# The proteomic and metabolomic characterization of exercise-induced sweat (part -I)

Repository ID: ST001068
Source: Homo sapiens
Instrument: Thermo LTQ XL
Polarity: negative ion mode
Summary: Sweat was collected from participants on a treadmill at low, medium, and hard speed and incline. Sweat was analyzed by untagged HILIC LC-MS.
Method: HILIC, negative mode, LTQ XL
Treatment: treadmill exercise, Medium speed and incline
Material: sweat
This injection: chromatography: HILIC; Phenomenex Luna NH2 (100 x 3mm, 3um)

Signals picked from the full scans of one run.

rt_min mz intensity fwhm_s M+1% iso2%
7.02 118.051 3.7e4 5 - -
7.05 166.015 2.8e4 2 - -
7.05 121.030 2.4e4 2 - -
7.06 129.056 2.6e4 5 - -
7.16 121.030 2.6e4 7 - -
7.21 186.819 3.6e4 1 - -
7.21 186.806 3.2e4 2 - -
7.21 229.119 2.9e5 3 - -
7.22 183.113 6.8e5 3 - -
7.22 173.105 4.8e5 3 7 -
7.22 182.108 2.1e4 1 - -
7.22 219.110 1.7e5 3 - -
7.24 247.031 3.4e5 3 - -
7.25 249.028 3.2e4 2 - -
7.26 121.030 3.6e4 9 - -
7.29 225.100 3.5e4 2 - -
7.32 123.061 3.3e4 2 - -
7.36 118.051 3.8e4 22 - -
7.38 154.063 3.1e4 3 - -
7.39 241.095 4.6e4 3 - -
7.41 186.814 3.2e4 1 - -
7.41 186.788 2.5e4 1 - -
7.43 121.030 2.5e4 3 - -
7.44 283.105 7.8e4 3 - -
7.45 129.056 3.1e4 2 - -
7.46 186.799 2.1e4 2 - -
7.48 186.817 2.9e4 2 - -
7.51 100.962 2.0e4 2 - -
7.53 211.084 3.9e4 3 - -
7.53 166.015 2.6e4 3 - -
7.56 121.030 3.1e4 4 - -
7.58 118.051 3.8e4 11 - -
7.59 186.814 2.9e4 3 - -
7.62 129.056 2.3e4 2 - -
7.64 186.801 2.6e4 2 - -
7.64 137.010 2.2e4 2 - -
7.69 186.815 3.2e4 3 - -
7.85 118.051 2.8e4 10 - -
7.86 166.015 1.8e4 2 - -
7.88 128.960 5.5e4 14 - -
7.90 121.030 3.1e4 20 - -
7.91 186.793 2.8e4 2 - -
7.92 186.801 2.6e4 3 - -
7.92 118.051 3.0e4 2 - -
7.95 186.811 2.0e4 2 - -
7.97 129.056 2.7e4 7 - -
7.98 118.051 2.5e4 5 - -
8.02 129.056 3.3e4 1 - -
8.03 186.819 2.4e4 1 - -
8.04 121.030 3.0e4 7 - -
8.04 109.041 2.0e4 2 - -
8.10 118.052 3.1e4 2 - -
8.11 114.989 6.1e4 9 - -
8.12 158.979 4.2e5 9 14 15
8.14 186.804 2.5e4 2 - -
8.18 118.051 2.3e4 3 - -
8.21 129.056 1.7e4 2 - -
8.22 186.794 2.3e4 2 - -
8.26 186.813 2.8e4 2 - -
8.27 159.979 2.6e4 2 - -
8.36 121.030 2.8e4 2 - -
8.42 100.961 1.8e4 1 - -
8.49 118.052 1.9e4 2 - -
8.49 186.832 2.5e4 2 - -
8.52 121.030 3.7e4 29 - -
8.53 129.056 2.7e4 5 - -
8.54 158.979 2.3e4 2 - -
8.54 107.025 2.2e4 2 - -
8.54 109.041 2.1e4 3 - -
8.59 135.030 3.6e4 21 - -
8.62 186.813 2.3e4 2 - -
8.64 118.051 2.2e4 2 - -
8.66 109.042 2.1e4 3 - -
8.70 129.056 2.9e4 7 - -
8.71 186.814 2.9e4 2 - -
8.74 118.051 2.3e4 4 - -
8.74 186.797 1.9e4 1 - -
8.76 109.041 2.8e4 4 - -
8.76 100.962 2.0e4 2 - -
8.78 107.025 2.0e4 2 - -
8.79 135.030 2.8e4 6 - -
8.85 158.979 2.1e4 3 - -
8.89 129.056 3.0e4 7 - -
8.90 109.041 3.1e4 4 - -
8.95 109.041 1.9e4 2 - -
9.01 121.030 2.6e4 3 - -
9.05 109.041 2.2e4 4 - -
9.07 186.813 2.2e4 3 - -
9.09 129.056 3.0e4 6 - -
9.09 135.030 3.7e4 14 - -
9.12 186.798 2.4e4 3 - -
9.14 107.045 2.0e4 3 - -
9.15 136.051 1.4e4 2 - -
9.15 129.056 2.5e4 2 - -
9.18 121.030 3.3e4 17 - -
9.23 186.812 2.9e4 3 - -
9.27 129.056 2.3e4 2 - -
9.32 136.052 1.8e4 2 - -
9.33 109.041 2.9e4 7 - -
9.37 129.056 2.5e4 5 - -
